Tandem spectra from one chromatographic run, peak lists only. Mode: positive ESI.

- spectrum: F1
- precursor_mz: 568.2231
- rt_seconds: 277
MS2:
545.209,1000;
411.221,500;
527.198,495;
429.234,335;
546.216,234;
447.241,230;
393.210,222;
412.218,99;
547.216,96;
509.192,91;
491.169,89;
465.252,85;
528.198,80;
529.201,79
$$$$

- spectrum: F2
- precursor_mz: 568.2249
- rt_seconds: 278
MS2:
545.209,1000;
527.199,605;
411.220,467;
429.229,276;
546.210,256;
447.238,203;
393.211,200;
528.197,170;
430.231,116;
509.187,88;
547.205,81;
412.223,80;
491.176,74;
529.202,69
$$$$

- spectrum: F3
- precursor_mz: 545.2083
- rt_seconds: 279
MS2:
545.212,1000;
527.201,580;
411.222,525;
393.210,263;
543.175,175;
447.242,171;
429.232,165;
373.278,159;
528.205,146;
355.260,143;
543.313,132;
509.192,119;
145.097,105;
409.189,105
$$$$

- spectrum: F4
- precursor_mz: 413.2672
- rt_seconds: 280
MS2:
413.264,1000;
159.110,123;
145.025,77;
293.143,77;
201.130,59;
120.083,57;
149.134,57;
374.167,57;
394.193,57;
167.035,55;
222.063,55;
282.226,55;
187.147,54;
303.136,54
$$$$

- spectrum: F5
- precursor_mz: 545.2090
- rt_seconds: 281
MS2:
545.207,1000;
527.201,456;
411.223,373;
429.227,285;
355.260,204;
447.241,172;
528.206,169;
393.206,156;
430.239,118;
543.170,118;
543.333,118;
409.177,115;
373.273,112;
465.250,108
$$$$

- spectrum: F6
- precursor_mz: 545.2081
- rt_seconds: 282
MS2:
545.208,1000;
527.195,600;
411.220,253;
528.196,144;
429.230,140;
409.181,134;
429.298,129;
393.211,126;
373.278,122;
447.242,119;
430.230,108;
543.179,101;
355.260,90;
525.170,86
$$$$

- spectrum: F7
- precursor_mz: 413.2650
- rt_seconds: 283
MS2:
413.268,1000;
411.217,110;
393.215,105;
319.180,100;
119.083,91;
105.071,88;
190.159,84;
200.165,84;
355.277,84;
278.217,79;
369.319,79;
83.051,76;
275.132,76;
317.202,76
$$$$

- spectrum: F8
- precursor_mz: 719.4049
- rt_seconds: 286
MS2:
373.274,1000;
355.261,887;
374.277,216;
356.262,132;
391.285,126;
621.432,67;
375.278,56;
213.153,45;
392.277,43;
231.154,42;
357.267,41;
603.769,41;
225.164,40;
255.216,40
$$$$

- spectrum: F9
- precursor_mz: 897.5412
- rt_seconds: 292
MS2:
373.273,1000;
355.264,822;
356.263,169;
374.274,159;
799.569,146;
391.279,138;
147.116,70;
185.133,65;
357.268,59;
405.265,58;
225.159,57;
691.333,57;
197.133,44;
259.203,44
$$$$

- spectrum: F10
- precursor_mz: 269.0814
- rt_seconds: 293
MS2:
269.078,1000;
239.120,157;
137.060,137;
221.080,137;
250.264,137;
203.142,129;
133.109,125;
253.051,125;
169.103,121;
267.104,117;
213.087,109;
267.160,109;
123.113,97;
194.099,93
$$$$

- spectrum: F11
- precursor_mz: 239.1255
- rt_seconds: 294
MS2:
239.123,1000;
220.108,109;
224.084,109;
164.104,102;
208.130,102;
174.082,92;
156.075,88;
183.058,85;
217.031,75;
155.045,71
$$$$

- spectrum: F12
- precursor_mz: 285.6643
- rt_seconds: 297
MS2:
260.148,1000;
224.125,963;
251.141,776;
233.131,723;
272.156,546;
215.120,491;
242.133,376;
206.114,266;
274.157,190;
263.148,179;
283.163,174;
224.086,134;
109.099,128;
269.152,126
$$$$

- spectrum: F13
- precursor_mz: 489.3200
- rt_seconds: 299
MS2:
471.306,1000;
489.316,786;
441.301,692;
465.256,612;
487.305,583;
453.297,493;
157.104,449;
175.150,438;
472.318,431;
477.281,431;
199.149,420;
161.130,388;
247.171,370;
171.119,359
$$$$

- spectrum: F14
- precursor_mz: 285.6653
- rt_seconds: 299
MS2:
242.137,1000;
260.147,884;
224.126,851;
233.130,824;
272.156,761;
251.143,749;
215.117,655;
274.160,537;
283.165,375;
254.145,296;
263.152,278;
206.114,227;
191.100,147;
145.100,110
$$$$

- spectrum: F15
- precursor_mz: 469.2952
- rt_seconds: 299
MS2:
447.240,1000;
465.251,976;
457.786,751;
446.280,740;
355.264,693;
419.268,602;
419.764,578;
458.286,464;
410.259,462;
429.231,437;
448.242,375;
446.785,369;
428.271,332;
373.276,324
$$$$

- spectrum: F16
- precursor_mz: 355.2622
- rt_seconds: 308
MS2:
355.260,1000;
353.244,533;
171.114,241;
185.131,232;
321.177,216;
159.129,179;
109.103,175;
337.180,168;
173.131,161;
145.098,156;
339.290,156;
159.118,143;
133.098,140;
147.117,138
$$$$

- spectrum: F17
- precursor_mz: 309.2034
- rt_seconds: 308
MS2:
309.206,1000;
307.201,170;
130.075,114;
101.061,102;
286.914,102;
203.140,99;
244.151,99;
274.150,99;
108.035,94;
245.053,94;
197.096,91;
187.063,88;
252.199,88;
155.104,85
$$$$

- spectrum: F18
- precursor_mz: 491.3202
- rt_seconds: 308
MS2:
489.321,1000;
453.294,919;
175.145,833;
473.308,712;
489.363,657;
425.303,460;
245.157,414;
455.310,389;
407.282,369;
447.239,369;
465.262,369;
145.103,338;
488.324,338;
187.158,323
$$$$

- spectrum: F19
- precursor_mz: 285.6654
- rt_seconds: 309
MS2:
272.153,1000;
263.148,781;
233.132,609;
274.155,324;
224.126,311;
260.144,292;
242.136,235;
254.147,215;
265.137,202;
245.143,185;
251.196,169;
251.143,166;
258.079,146;
175.093,142
$$$$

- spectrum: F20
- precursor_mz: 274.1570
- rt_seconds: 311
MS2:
233.130,1000;
224.127,702;
263.153,662;
272.159,464;
234.133,430;
242.135,351;
245.141,344;
192.103,271;
199.102,265;
215.114,265;
262.139,258;
274.157,245;
188.144,232;
227.125,232
$$$$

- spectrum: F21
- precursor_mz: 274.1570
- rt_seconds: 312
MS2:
215.120,1000;
224.128,609;
272.160,494;
242.141,397;
241.131,314;
245.140,301;
251.099,282;
135.065,250;
153.075,231;
247.175,224;
155.033,218;
259.162,212;
193.043,205;
252.102,205
$$$$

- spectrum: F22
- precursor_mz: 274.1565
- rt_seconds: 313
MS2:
233.131,1000;
260.148,854;
224.127,800;
272.154,777;
263.151,754;
232.124,469;
254.146,438;
215.120,392;
147.118,385;
274.153,385;
121.102,369;
242.137,346;
143.082,315;
235.058,308
$$$$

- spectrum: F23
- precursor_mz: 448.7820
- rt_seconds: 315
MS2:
447.241,1000;
446.281,564;
437.276,394;
355.263,287;
173.128,223;
429.232,216;
392.245,199;
316.187,174;
428.773,167;
222.146,160;
226.166,160;
319.141,160;
446.784,160;
289.216,156
$$$$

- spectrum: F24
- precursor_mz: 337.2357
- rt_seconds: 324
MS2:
337.235,1000;
315.174,173;
313.138,140;
167.851,128;
176.081,125;
193.038,119;
317.208,109;
287.132,106;
215.122,103;
253.110,103;
125.061,97;
306.674,97;
319.235,94;
251.147,91
$$$$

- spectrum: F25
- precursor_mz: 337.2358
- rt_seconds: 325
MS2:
337.234,1000;
317.210,342;
307.185,271;
123.045,258;
306.171,217;
273.227,204;
147.120,175;
213.170,167;
229.121,167;
319.223,162;
154.077,154;
298.254,154;
335.238,154;
186.088,146
$$$$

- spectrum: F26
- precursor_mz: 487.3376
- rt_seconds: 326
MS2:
487.340,1000;
173.131,294;
133.100,258;
187.147,249;
162.091,215;
217.157,192;
441.331,192;
439.287,190;
119.085,183;
145.102,179;
233.153,177;
471.305,177;
423.319,156;
159.115,152
$$$$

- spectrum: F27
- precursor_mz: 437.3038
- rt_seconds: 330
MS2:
437.301,1000;
203.147,414;
147.114,375;
157.103,342;
409.300,316;
159.119,308;
201.164,308;
119.085,279;
187.146,253;
257.152,245;
197.138,240;
203.177,236;
435.320,232;
145.098,219
$$$$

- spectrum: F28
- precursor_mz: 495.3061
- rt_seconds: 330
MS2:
495.304,1000;
397.273,894;
398.278,96;
492.278,94;
161.130,90;
479.305,81;
456.317,75;
225.126,69;
83.086,62;
455.312,62;
458.308,60;
395.242,58;
493.362,54;
256.220,53
$$$$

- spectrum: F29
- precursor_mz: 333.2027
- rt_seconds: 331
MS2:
333.200,1000;
241.157,317;
240.152,260;
271.146,256;
105.066,172;
280.151,168;
262.144,164;
310.676,164;
249.136,160;
170.104,153;
302.160,149;
289.693,145;
313.187,145;
89.062,141
$$$$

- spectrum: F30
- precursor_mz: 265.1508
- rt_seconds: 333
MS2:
224.125,1000;
242.136,755;
254.149,485;
206.116,444;
233.126,393;
190.091,222;
169.076,182;
212.088,148;
186.087,141;
191.106,137;
249.041,133;
170.077,126;
177.103,126;
265.152,122
$$$$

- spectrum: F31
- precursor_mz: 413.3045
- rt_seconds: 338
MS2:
413.302,1000;
411.273,657;
135.120,161;
161.133,153;
119.087,146;
397.292,111;
359.208,109;
395.297,109;
215.139,99;
147.119,96;
95.082,94;
175.149,94;
402.183,94;
136.070,84
$$$$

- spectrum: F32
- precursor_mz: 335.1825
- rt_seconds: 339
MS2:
335.185,1000;
333.205,239;
310.677,187;
232.151,172;
299.257,114;
263.133,108;
129.064,96;
210.073,96;
260.147,96;
310.158,93;
123.114,87;
180.103,87;
197.138,87;
259.168,87
$$$$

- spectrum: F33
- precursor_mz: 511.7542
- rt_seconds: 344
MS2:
500.247,1000;
500.752,808;
501.248,275;
189.164,183;
509.342,171;
481.096,164;
502.272,155;
161.133,148;
119.083,137;
425.103,134;
508.340,134;
463.096,125;
140.989,120;
390.790,118
$$$$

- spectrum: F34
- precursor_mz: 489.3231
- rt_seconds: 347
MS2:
471.307,1000;
173.133,943;
425.299,648;
159.116,642;
407.297,585;
443.324,566;
453.331,553;
145.100,547;
233.150,465;
365.254,459;
231.171,453;
231.139,421;
162.135,403;
175.141,403
$$$$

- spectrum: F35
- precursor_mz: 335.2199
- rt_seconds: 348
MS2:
335.217,1000;
333.174,483;
295.108,239;
279.229,190;
180.107,181;
314.671,181;
229.124,146;
302.141,146;
333.228,146;
95.083,137;
132.835,137;
202.066,137;
271.206,137;
310.168,137
$$$$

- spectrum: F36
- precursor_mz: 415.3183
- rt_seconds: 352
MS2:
415.322,1000;
397.307,835;
413.266,526;
413.307,407;
395.297,337;
213.165,288;
119.084,267;
161.135,253;
147.115,221;
215.177,221;
255.215,221;
224.105,182;
289.224,182;
173.130,172
$$$$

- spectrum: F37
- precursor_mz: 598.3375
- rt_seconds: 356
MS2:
208.060,1000;
162.056,539;
180.100,321;
190.052,178;
598.338,162;
209.061,153;
146.058,129;
575.283,128;
303.170,104;
305.185,75;
163.058,71;
595.362,65;
355.258,60;
147.117,55
$$$$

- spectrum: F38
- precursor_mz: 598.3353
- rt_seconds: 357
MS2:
208.061,1000;
162.056,525;
190.050,312;
146.058,159;
303.168,158;
180.102,108;
547.293,108;
575.293,104;
598.344,93;
373.275,90;
209.062,76;
565.300,74;
595.367,69;
457.260,68
$$$$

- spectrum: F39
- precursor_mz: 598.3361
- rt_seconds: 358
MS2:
208.061,1000;
162.054,399;
190.050,309;
180.102,279;
146.058,158;
598.335,125;
575.278,91;
547.287,90;
305.189,82;
209.063,81;
303.176,76;
595.324,73;
337.250,64;
596.356,61
$$$$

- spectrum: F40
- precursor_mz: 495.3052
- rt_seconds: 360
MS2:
495.305,1000;
493.275,149;
301.162,115;
458.328,115;
476.276,85;
245.198,81;
149.097,77;
215.176,77;
432.249,72;
123.114,70;
441.262,68;
371.276,66;
421.304,66;
399.327,62
$$$$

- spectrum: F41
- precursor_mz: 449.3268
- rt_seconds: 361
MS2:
449.329,1000;
447.316,614;
431.313,339;
271.202,260;
289.212,250;
429.303,190;
269.200,174;
251.179,155;
121.105,149;
290.221,145;
447.210,134;
413.302,126;
431.238,120;
143.090,118
$$$$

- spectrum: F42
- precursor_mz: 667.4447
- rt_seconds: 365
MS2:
353.199,1000;
371.210,980;
667.444,759;
354.203,173;
372.212,124;
335.190,100;
231.089,99;
213.085,49;
373.216,48;
337.235,46;
355.204,44;
351.188,30;
665.438,30;
341.196,27
$$$$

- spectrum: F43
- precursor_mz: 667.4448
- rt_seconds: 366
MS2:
353.199,1000;
371.209,692;
667.439,438;
372.209,194;
354.201,165;
335.191,139;
195.068,62;
337.229,56;
231.091,55;
336.184,52;
213.075,45;
338.237,35;
353.154,34;
647.395,33
$$$$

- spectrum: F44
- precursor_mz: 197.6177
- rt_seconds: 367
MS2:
186.109,1000;
195.115,464;
177.104,238;
189.045,203;
95.087,186;
81.072,139;
114.907,107;
179.142,96;
193.032,96;
111.116,93;
152.156,93;
117.057,90;
119.013,87;
97.098,84
$$$$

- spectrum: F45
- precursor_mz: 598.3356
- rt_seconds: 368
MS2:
208.059,1000;
162.054,490;
575.287,276;
190.050,199;
598.336,153;
209.062,149;
565.300,115;
529.284,114;
355.263,89;
576.289,79;
163.059,76;
167.003,62;
566.297,58;
173.097,54
$$$$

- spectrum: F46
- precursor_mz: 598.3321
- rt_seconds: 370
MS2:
208.062,1000;
162.054,587;
575.288,388;
576.285,216;
190.049,214;
547.292,206;
209.063,201;
566.295,141;
595.315,124;
286.275,114;
596.339,105;
260.123,98;
163.058,94;
593.306,92
$$$$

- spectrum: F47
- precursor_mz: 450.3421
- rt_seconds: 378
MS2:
450.341,1000;
194.104,209;
318.299,187;
131.084,173;
197.134,124;
300.295,122;
448.323,122;
282.273,98;
305.026,92;
413.252,92;
432.328,90;
443.205,90;
264.271,88;
391.902,84
$$$$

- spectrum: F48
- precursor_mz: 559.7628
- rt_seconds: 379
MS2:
548.250,1000;
548.758,503;
451.080,224;
249.015,187;
549.262,172;
303.040,133;
187.144,130;
452.079,128;
285.247,124;
337.158,119;
303.166,114;
265.066,112;
129.102,110;
252.067,110
$$$$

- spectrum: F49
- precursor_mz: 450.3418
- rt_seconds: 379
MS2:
450.340,1000;
289.214,459;
271.202,260;
432.318,195;
360.305,133;
318.311,125;
282.276,123;
448.326,115;
272.212,107;
413.258,101;
84.048,99;
448.243,93;
167.084,89;
327.233,87
$$$$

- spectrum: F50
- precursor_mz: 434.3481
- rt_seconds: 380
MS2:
434.343,1000;
318.298,373;
414.318,256;
282.276,254;
415.326,160;
95.084,154;
399.296,137;
119.085,117;
404.291,111;
241.199,108;
317.218,97;
379.293,97;
411.179,97;
406.770,94
$$$$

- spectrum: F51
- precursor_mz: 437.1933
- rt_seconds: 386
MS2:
437.193,1000;
204.183,78;
381.313,73;
161.132,56;
207.170,47;
213.165,46;
237.180,45;
311.111,45;
294.188,41;
435.261,41;
109.099,38;
215.182,38;
388.664,38;
435.222,37
$$$$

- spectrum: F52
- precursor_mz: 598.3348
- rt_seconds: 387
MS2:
208.060,1000;
162.056,691;
355.267,452;
190.048,233;
511.314,126;
598.334,115;
356.258,106;
209.062,104;
529.312,98;
515.243,70;
337.273,67;
575.323,67;
589.028,64;
360.185,63
$$$$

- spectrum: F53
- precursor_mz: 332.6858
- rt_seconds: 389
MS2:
240.144,1000;
271.144,886;
218.155,579;
227.156,548;
280.152,500;
321.180,404;
189.163,355;
262.138,351;
239.141,329;
147.119,320;
267.156,298;
226.147,272;
249.150,272;
263.137,272
$$$$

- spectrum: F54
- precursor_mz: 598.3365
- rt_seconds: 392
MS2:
208.061,1000;
162.055,567;
190.050,332;
355.261,289;
356.267,128;
163.054,104;
162.112,77;
373.279,77;
580.330,76;
557.298,72;
562.320,69;
201.163,67;
199.146,64;
209.063,64
$$$$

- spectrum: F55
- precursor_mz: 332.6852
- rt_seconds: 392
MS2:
227.163,1000;
240.144,952;
271.150,915;
262.144,866;
321.174,744;
236.162,708;
173.130,634;
151.077,573;
177.085,573;
257.162,549;
258.156,524;
326.142,512;
226.144,500;
313.301,476
$$$$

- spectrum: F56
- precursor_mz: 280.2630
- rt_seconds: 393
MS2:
280.267,1000;
95.085,202;
187.008,94;
253.044,65;
273.135,65;
155.117,63;
183.136,63;
79.049,61;
213.956,60;
83.088,58;
93.072,54;
245.215,54;
277.084,54;
190.987,52
$$$$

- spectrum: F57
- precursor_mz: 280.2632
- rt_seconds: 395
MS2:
280.266,1000;
262.251,289;
250.251,279;
253.051,191;
254.165,172;
261.121,172;
111.118,167;
149.134,167;
177.087,147;
278.131,147;
119.088,142;
188.920,142;
271.117,142;
95.082,137
$$$$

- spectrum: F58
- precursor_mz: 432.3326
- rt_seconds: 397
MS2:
414.319,1000;
415.319,505;
378.295,319;
432.339,302;
271.203,295;
396.307,291;
396.338,253;
415.283,221;
276.266,218;
430.259,214;
366.299,207;
416.334,168;
282.280,161;
406.307,151
$$$$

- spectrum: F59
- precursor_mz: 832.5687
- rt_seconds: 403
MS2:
299.259,1000;
440.276,851;
437.192,285;
300.259,157;
441.280,152;
438.197,84;
442.279,39;
440.226,32;
268.263,26;
301.265,23;
357.276,23;
438.254,22
$$$$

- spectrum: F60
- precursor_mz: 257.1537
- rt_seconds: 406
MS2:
234.140,1000;
225.132,661;
237.144,375;
233.130,364;
161.066,236;
198.118,236;
257.156,232;
215.062,221;
246.146,211;
175.083,189;
133.102,182;
171.085,171;
109.103,161;
170.079,139
$$$$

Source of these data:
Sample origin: Mus musculus
MS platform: maXis
Preparation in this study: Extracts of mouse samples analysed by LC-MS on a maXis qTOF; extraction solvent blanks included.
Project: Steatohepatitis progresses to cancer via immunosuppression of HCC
